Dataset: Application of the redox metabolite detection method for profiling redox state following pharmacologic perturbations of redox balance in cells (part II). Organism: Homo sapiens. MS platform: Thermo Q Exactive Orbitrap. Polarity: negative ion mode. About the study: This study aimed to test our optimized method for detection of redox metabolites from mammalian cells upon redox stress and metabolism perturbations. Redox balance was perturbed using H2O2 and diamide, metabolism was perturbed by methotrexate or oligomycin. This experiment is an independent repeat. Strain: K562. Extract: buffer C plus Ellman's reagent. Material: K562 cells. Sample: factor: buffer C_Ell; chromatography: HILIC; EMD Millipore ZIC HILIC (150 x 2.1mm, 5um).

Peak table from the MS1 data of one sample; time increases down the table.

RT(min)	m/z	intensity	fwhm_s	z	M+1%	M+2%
7.88	215.033	5.5e5	15	-	-	-
7.88	161.046	5.4e5	20	-	-	-
7.88	153.017	3.8e5	20	-	-	-
7.88	353.073	3.4e5	15	1	13	-
7.88	228.994	3.0e5	27	1	9	-
7.88	131.035	2.5e5	20	-	-	-
7.88	95.014	1.6e5	20	-	-	-
7.88	295.886	1.4e5	30	-	-	-
7.88	378.073	1.3e5	14	-	-	-
7.88	72.993	1.1e5	33	-	-	-
7.88	196.029	9.9e4	20	-	-	-
7.88	460.901	9.7e4	26	1	34	-
7.88	259.046	9.2e4	5	-	-	-
7.88	137.987	8.4e4	22	-	-	-
7.88	207.034	8.2e4	43	-	-	-
7.88	294.180	7.7e4	5	-	-	-
7.88	297.883	7.6e4	34	-	-	-
7.88	228.000	7.4e4	14	-	-	-
7.88	227.079	7.0e4	15	-	-	-
7.88	246.000	7.0e4	14	-	-	-
7.88	212.018	6.6e4	28	-	-	-
7.88	248.700	6.1e4	6	-	-	-
7.88	263.041	6.1e4	20	-	-	-
7.88	87.020	6.0e4	13	-	-	-
7.90	370.100	3.5e5	13	1	15	-
7.90	403.062	1.4e5	20	-	-	-
7.92	315.094	7.2e5	12	-	-	-
7.92	143.035	4.7e5	20	-	-	-
7.92	88.004	3.8e5	26	-	-	-
7.92	200.068	2.2e5	13	-	-	-
7.92	135.024	1.7e5	13	-	-	-
7.92	151.997	1.6e5	11	-	-	-
7.92	255.032	9.0e4	16	-	-	-
7.92	277.033	8.8e4	13	-	-	-
7.92	196.075	8.3e4	11	-	-	-
7.92	146.082	8.3e4	26	-	-	-
7.92	359.120	6.8e4	10	-	-	-
7.92	395.995	6.8e4	17	-	-	-
7.92	303.036	6.7e4	21	-	-	-
7.92	205.083	6.5e4	11	-	-	-
7.94	386.035	7.7e4	34	-	-	-
7.96	103.004	5.1e5	7	-	-	-
7.96	344.103	1.2e5	8	-	-	-
7.96	242.052	1.2e5	14	-	-	-
7.96	357.048	1.0e5	18	-	-	-
7.96	284.039	8.9e4	16	-	-	-
7.96	401.124	8.8e4	8	-	-	-
7.96	171.078	7.8e4	15	-	-	-
7.96	342.045	6.5e4	23	-	-	-
7.99	111.020	9.0e5	17	1	6	-
7.99	365.993	9.0e5	23	1	18	5
7.99	290.088	7.2e5	12	1	11	-
7.99	164.039	5.7e5	11	-	-	-
7.99	322.083	5.7e5	13	-	-	-
7.99	102.056	4.6e5	15	-	-	-
7.99	112.988	4.0e5	13	-	-	-
7.99	137.034	2.9e5	15	-	-	-
7.99	345.068	2.9e5	13	1	12	-
7.99	135.035	2.2e5	15	-	-	-
7.99	133.014	1.9e5	20	-	-	-
7.99	168.082	1.8e5	115	-	-	-
7.99	243.062	1.5e5	16	-	-	-
7.99	316.097	9.0e4	11	-	-	-
7.99	127.004	8.2e4	102	-	-	-
7.99	324.058	7.1e4	15	-	-	-
8.03	309.047	2.8e5	13	1	13	-
8.03	343.089	1.9e5	10	1	17	-
8.03	458.903	1.9e5	27	-	-	-
8.03	173.082	1.0e5	20	-	-	-
8.03	144.111	8.2e4	106	-	-	-
8.03	623.728	6.0e4	26	-	-	-
8.03	135.038	6.0e4	9	-	-	-
8.05	303.059	1.3e5	15	1	17	-
8.06	245.115	2.0e5	11	-	-	-
8.06	90.971	1.7e5	108	-	-	-
8.06	380.047	1.1e5	11	-	-	-
8.06	325.041	9.7e4	9	-	-	-
8.06	349.015	8.9e4	14	-	-	-
8.06	319.030	8.3e4	8	-	-	-
8.06	376.050	7.5e4	8	-	-	-
8.08	350.078	9.5e4	9	-	-	-
8.10	351.075	3.5e5	11	-	-	-
8.10	374.013	3.1e5	32	-	-	-
8.10	201.052	1.5e5	13	-	-	-
8.10	128.997	1.0e5	104	-	-	-
8.10	195.051	8.2e4	15	-	-	-
8.12	257.042	2.0e5	11	-	-	-
8.14	373.063	3.6e5	12	-	-	-
8.14	377.060	3.1e5	10	1	19	-
8.14	353.036	2.7e5	13	1	11	-
8.14	455.081	2.4e5	10	-	-	-
8.14	357.033	2.0e5	11	1	25	-
8.14	377.035	1.4e5	9	-	-	-
8.14	168.018	1.3e5	11	-	-	-
8.14	374.059	9.3e4	11	-	-	-
8.14	315.034	8.6e4	11	-	-	-
8.14	341.038	8.2e4	13	-	-	-
8.14	339.057	8.2e4	11	-	-	-
8.14	528.984	7.4e4	6	-	-	-
8.14	92.022	6.6e4	17	-	-	-
8.14	185.007	6.0e4	9	-	-	-
8.16	349.040	2.1e5	11	1	13	-
8.16	333.069	8.3e4	8	-	-	-
8.16	449.069	6.5e4	10	-	-	-
8.16	398.006	6.2e4	9	-	-	-
8.17	211.002	9.1e5	13	-	-	-
8.17	421.074	1.4e5	6	-	-	-
8.17	524.988	1.3e5	9	1	26	-
8.17	115.040	1.2e5	113	-	-	-
8.17	413.072	1.0e5	5	-	-	-
8.17	345.105	9.5e4	11	-	-	-
8.17	223.029	9.0e4	18	-	-	-
8.17	396.096	6.4e4	9	-	-	-
8.17	357.068	6.0e4	11	-	-	-
8.19	352.094	3.0e5	13	-	-	-
8.19	503.006	2.8e5	11	1	16	-
8.21	563.043	4.3e5	10	1	16	-
8.21	203.054	2.4e5	13	-	-	-
8.21	135.025	2.0e5	9	-	-	-
8.21	334.047	1.8e5	15	-	-	-
8.21	337.059	1.7e5	6	-	-	-
8.21	700.940	1.4e5	9	-	-	-
8.21	418.996	1.3e5	10	-	-	-
8.21	405.008	8.3e4	19	-	-	-
8.21	308.068	7.1e4	9	-	-	-
8.21	521.053	6.8e4	6	-	-	-
8.21	550.061	6.6e4	10	-	-	-
8.24	529.000	6.5e5	8	1	15	21
8.24	481.024	2.9e5	13	1	23	16
8.24	163.062	1.8e5	17	-	-	-
8.24	163.018	1.7e5	13	-	-	-
8.24	363.038	1.7e5	13	-	-	-
8.24	355.106	1.5e5	10	-	-	-
8.24	391.001	1.1e5	5	-	-	-
8.24	299.062	1.0e5	6	-	-	-
8.24	316.928	8.8e4	9	-	-	-
8.24	380.089	8.4e4	22	-	-	-
8.24	507.055	7.9e4	13	-	-	-
8.24	493.004	7.8e4	8	-	-	-
8.24	185.965	7.5e4	13	-	-	-
8.24	549.971	6.9e4	9	-	-	-
8.24	585.025	6.7e4	10	-	-	-
8.26	679.961	2.0e5	19	-	-	-
8.26	252.055	1.7e5	14	-	-	-
8.26	475.011	7.8e4	10	-	-	-
8.28	278.057	9.9e5	6	1	9	35
8.28	123.999	9.7e5	15	-	-	-
8.28	74.007	9.1e5	11	-	-	-
8.28	335.043	7.4e5	16	1	11	-
8.28	154.963	7.3e5	13	-	-	-
8.28	324.099	7.1e5	10	-	-	-
8.28	108.004	6.5e5	19	-	-	-
8.28	341.019	5.9e5	7	-	-	-
8.28	306.052	5.9e5	9	-	-	-
8.28	197.977	5.8e5	9	-	-	-
8.28	75.009	4.9e5	22	-	-	-
8.28	313.024	4.7e5	6	-	-	-
8.28	197.995	4.4e5	17	-	-	-
8.28	226.001	4.2e5	9	-	-	-
8.28	309.064	3.6e5	7	-	-	-
8.28	547.975	3.5e5	14	-	-	-
8.28	341.055	2.6e5	5	-	-	-
8.28	369.014	2.2e5	14	-	-	-
8.28	262.996	2.2e5	18	-	-	-
8.28	463.013	2.0e5	13	1	12	-
8.28	260.998	1.9e5	15	-	-	-
8.28	399.096	1.7e5	11	-	-	-
8.28	125.007	1.7e5	15	-	-	-
8.28	117.997	1.3e5	13	-	-	-
8.28	353.054	1.3e5	13	-	-	-
8.28	322.002	1.0e5	15	-	-	-
8.28	397.009	1.0e5	14	-	-	-
8.28	369.050	1.0e5	9	-	-	-
8.28	72.999	9.7e4	13	-	-	-
8.28	372.950	9.7e4	9	-	-	-
8.28	244.011	8.5e4	9	-	-	-
8.28	323.008	8.4e4	6	-	-	-
8.28	351.003	7.3e4	11	-	-	-
8.28	295.013	6.8e4	7	-	-	-
8.28	446.992	6.6e4	6	-	-	-
8.32	138.968	8.2e5	15	-	-	-
8.32	112.988	5.7e5	11	-	-	-
8.32	126.968	3.9e5	13	-	-	-
8.32	70.557	3.4e5	13	-	-	-
8.32	491.008	2.4e5	16	-	-	-
8.32	70.556	2.1e5	13	-	-	-
8.32	322.994	2.0e5	9	-	-	-
8.32	680.954	1.9e5	14	1	20	-
8.32	528.079	1.8e5	16	-	-	-
8.32	79.249	1.6e5	13	-	-	-
8.32	186.957	1.6e5	13	-	-	-
8.32	110.991	1.5e5	15	-	-	-
8.32	465.028	1.2e5	19	-	-	-
8.32	694.927	1.2e5	19	1	15	-
8.32	140.984	1.1e5	13	-	-	-
8.32	157.087	1.0e5	26	-	-	-
8.32	244.999	9.6e4	12	-	-	-
8.32	72.998	8.6e4	13	-	-	-
8.32	375.017	8.5e4	14	-	-	-
8.32	239.060	8.3e4	6	-	-	-
8.32	252.936	8.2e4	13	-	-	-
8.32	356.971	8.0e4	4	-	-	-
8.32	107.991	7.6e4	13	-	-	-
8.32	362.042	6.2e4	9	-	-	-
8.33	672.943	2.1e5	15	1	29	-
8.35	678.958	8.7e5	18	-	-	-
8.35	316.972	7.0e5	14	-	-	-
8.35	197.978	5.5e5	15	-	-	-
8.35	198.986	5.4e5	19	-	-	-
8.35	78.919	4.8e5	19	-	-	-
8.35	316.976	4.7e5	14	-	-	-
8.35	197.979	3.3e5	9	-	-	-
8.35	316.966	1.9e5	15	-	-	-
8.35	511.013	1.5e5	6	-	-	-
8.35	93.035	1.4e5	13	-	-	-
8.35	235.170	1.2e5	6	-	-	-
8.35	250.145	1.2e5	11	-	-	-
8.35	296.983	1.1e5	9	-	-	-
8.35	380.987	1.1e5	11	-	-	-
8.35	316.956	9.6e4	4	-	-	-
8.35	226.018	9.5e4	5	-	-	-
8.35	390.914	9.4e4	11	-	-	-
8.35	414.969	8.7e4	17	-	-	-
8.35	447.018	8.7e4	18	-	-	-
8.35	277.944	8.2e4	6	-	-	-
8.35	223.029	7.7e4	6	-	-	-
8.35	524.029	7.7e4	11	-	-	-
8.35	261.062	7.5e4	6	-	-	-
8.35	461.015	7.3e4	6	-	-	-
8.35	371.137	7.0e4	6	-	-	-
8.35	640.996	6.7e4	13	-	-	-
8.35	291.008	6.7e4	11	-	-	-
8.35	275.014	6.2e4	6	-	-	-
8.37	507.003	9.2e5	17	1	20	9
8.37	509.019	7.5e5	18	-	-	-
8.37	289.029	6.2e4	9	-	-	-
8.39	381.085	3.9e5	21	-	-	-
8.39	309.047	3.8e5	10	-	-	-
8.39	151.994	2.8e5	17	-	-	-
8.39	396.918	2.4e5	14	-	-	-
8.39	379.016	1.5e5	9	-	-	-
8.39	312.994	1.4e5	6	-	-	-
8.39	527.029	1.2e5	16	-	-	-
8.39	84.009	1.2e5	58	-	-	-
8.39	593.942	1.0e5	17	-	-	-
8.39	245.126	9.2e4	13	-	-	-
8.39	548.978	8.4e4	14	-	-	-
8.39	589.022	8.3e4	6	-	-	-
8.39	382.064	7.8e4	4	-	-	-
8.39	419.989	7.6e4	6	-	-	-
8.39	562.954	7.3e4	6	-	-	-
8.39	310.999	7.1e4	9	-	-	-
8.39	269.962	6.6e4	9	-	-	-
8.39	635.046	6.4e4	9	-	-	-
8.39	350.054	6.3e4	6	-	-	-
8.39	392.912	6.0e4	9	-	-	-
8.41	398.915	2.4e5	12	-	-	-
8.42	80.917	4.5e5	19	-	-	-
8.42	401.058	2.1e5	10	-	-	-
8.42	281.052	2.0e5	8	-	-	-
8.42	510.021	1.9e5	15	-	-	-
8.42	134.865	1.7e5	9	-	-	-
8.42	231.955	1.6e5	15	-	-	-
8.42	288.956	1.2e5	6	-	-	-
8.42	391.033	1.1e5	9	-	-	-
8.42	290.955	1.1e5	15	-	-	-
8.42	114.031	1.0e5	13	-	-	-
8.42	357.068	9.9e4	6	-	-	-
8.42	347.025	8.4e4	6	-	-	-
8.42	245.114	7.5e4	9	-	-	-
8.42	229.012	7.1e4	4	-	-	-
8.42	422.004	6.3e4	13	-	-	-
8.42	257.042	6.2e4	4	-	-	-
8.44	224.941	1.0e5	9	-	-	-
8.44	263.041	8.7e4	11	-	-	-
8.44	365.054	7.5e4	9	-	-	-
8.44	376.934	6.0e4	9	-	-	-
8.46	157.037	1.1e6	19	-	-	-
8.46	145.020	8.6e5	13	-	-	-
8.46	383.048	7.0e5	10	1	13	-
8.46	182.988	6.5e5	13	-	-	-
8.46	229.977	5.5e5	19	-	-	-
8.46	381.032	4.4e5	10	1	17	-
8.46	323.079	4.4e5	7	-	-	-
8.46	337.042	4.3e5	7	1	3	-
8.46	546.958	4.0e5	15	-	-	-
8.46	166.044	3.9e5	15	-	-	-
8.46	396.932	3.4e5	10	-	-	-
8.46	160.842	3.3e5	21	-	-	-
8.46	291.036	2.7e5	5	-	-	-
8.46	351.074	2.3e5	6	-	-	-
8.46	227.012	2.1e5	5	-	-	-
8.46	226.939	1.8e5	6	-	-	-
8.46	222.992	1.2e5	6	-	-	-
8.46	319.031	1.2e5	9	-	-	-
8.46	271.023	1.2e5	15	-	-	-
8.46	403.094	1.2e5	19	-	-	-
8.46	322.083	1.2e5	6	-	-	-
8.46	294.984	1.2e5	6	-	-	-
8.46	354.948	1.1e5	18	-	-	-
8.46	239.140	1.0e5	8	-	-	-
8.46	290.991	1.0e5	6	-	-	-
8.46	320.092	9.7e4	13	-	-	-
8.46	226.906	9.0e4	6	-	-	-
8.46	462.005	8.8e4	11	-	-	-
8.46	310.050	8.5e4	4	-	-	-
8.46	300.040	7.8e4	6	-	-	-
8.46	330.040	7.6e4	9	-	-	-
8.46	431.105	7.5e4	4	-	-	-
8.46	223.029	7.5e4	6	-	-	-
8.46	332.057	7.0e4	6	-	-	-
8.46	547.088	6.9e4	9	-	-	-
8.46	350.079	6.6e4	6	-	-	-
8.46	482.116	6.6e4	9	-	-	-
8.46	370.015	6.0e4	6	-	-	-
8.48	247.040	1.7e5	17	-	-	-
8.49	174.013	9.6e5	19	-	-	-
8.49	144.007	9.4e5	15	-	-	-
8.49	258.982	9.1e5	6	1	7	72
8.49	214.997	6.9e5	13	-	-	-
8.49	213.982	4.1e5	24	-	-	-
8.49	246.020	3.5e5	11	-	-	-
8.49	124.988	3.3e5	19	-	-	-
8.49	96.922	1.9e5	13	-	-	-
8.49	333.064	1.5e5	6	-	-	-
8.49	374.938	1.5e5	10	-	-	-
8.49	246.011	1.1e5	11	-	-	-
8.49	247.047	9.3e4	9	-	-	-
8.49	130.999	8.7e4	11	-	-	-
8.49	227.029	8.2e4	9	-	-	-
8.49	226.040	8.1e4	6	-	-	-
8.49	398.058	8.1e4	9	-	-	-
8.49	291.072	8.1e4	6	-	-	-
8.49	284.125	8.1e4	9	-	-	-
8.49	230.003	8.0e4	6	-	-	-
8.49	242.007	8.0e4	6	-	-	-
8.49	366.971	7.6e4	11	-	-	-
8.49	283.030	7.3e4	6	-	-	-
8.49	362.993	7.1e4	6	-	-	-
8.53	94.925	1.0e6	15	-	-	-
8.53	326.065	1.0e6	9	1	17	39
8.53	130.889	6.2e5	13	-	-	-
8.53	128.892	5.6e5	9	-	-	-
8.53	146.867	5.2e5	9	-	-	-
8.53	144.870	3.6e5	13	-	-	-
8.53	100.012	3.5e5	19	-	-	-
8.53	306.986	3.5e5	19	-	-	-
8.53	241.060	3.0e5	11	-	-	-
8.53	72.943	2.9e5	11	-	-	-
8.53	563.950	2.3e5	12	-	-	-
8.53	194.059	2.3e5	11	-	-	-
8.53	160.025	2.3e5	11	-	-	-
8.53	321.048	2.1e5	13	-	-	-
8.53	216.994	2.0e5	17	-	-	-
8.53	227.104	1.9e5	6	-	-	-
8.53	319.006	1.8e5	6	-	-	-
8.53	578.951	1.8e5	6	-	-	-
8.53	134.895	1.6e5	30	-	-	-
8.53	134.046	1.5e5	19	-	-	-
8.53	249.025	1.2e5	6	-	-	-
8.53	268.801	8.6e4	6	-	-	-
8.53	289.029	8.2e4	6	-	-	-
8.53	500.127	7.8e4	4	-	-	-
8.53	359.049	7.6e4	9	-	-	-
8.53	397.965	7.4e4	4	-	-	-
8.53	396.085	7.1e4	6	-	-	-
8.55	244.023	1.0e6	13	1	1	-
8.57	88.004	8.3e5	41	-	-	-
8.57	182.010	6.5e5	28	-	-	-
8.57	246.057	5.6e5	16	1	15	37
8.57	226.987	4.9e5	17	-	-	-
8.57	215.047	4.8e5	9	-	-	-
8.57	170.833	3.2e5	9	-	-	-
8.57	168.836	3.1e5	11	-	-	-
8.57	233.044	2.3e5	6	-	-	-
8.57	561.971	2.0e5	6	-	-	-
8.57	214.951	1.9e5	6	-	-	-
8.57	239.077	1.9e5	6	-	-	-
8.57	358.126	1.6e5	9	-	-	-
8.57	398.928	1.3e5	14	-	-	-
8.57	172.830	1.2e5	9	-	-	-
8.57	152.884	1.1e5	9	-	-	-
8.57	127.999	1.1e5	19	-	-	-
8.57	227.089	9.6e4	11	-	-	-
8.57	226.907	9.5e4	10	-	-	-
8.57	293.011	8.9e4	6	-	-	-
8.57	316.068	8.3e4	6	-	-	-
8.57	534.554	7.7e4	6	-	-	-
8.60	245.007	9.2e5	15	-	-	-
8.60	286.003	7.5e5	9	1	5	1
8.60	105.019	5.4e5	21	-	-	-
8.60	174.041	4.5e5	19	-	-	-
8.60	247.004	3.4e5	14	-	-	-
8.60	162.839	3.3e5	24	-	-	-
8.60	193.024	2.7e5	36	-	-	-
8.60	207.034	1.9e5	19	-	-	-
8.60	134.865	1.5e5	9	-	-	-
8.60	323.063	1.4e5	10	-	-	-
8.60	328.169	1.4e5	14	-	-	-
8.60	347.076	1.4e5	11	-	-	-
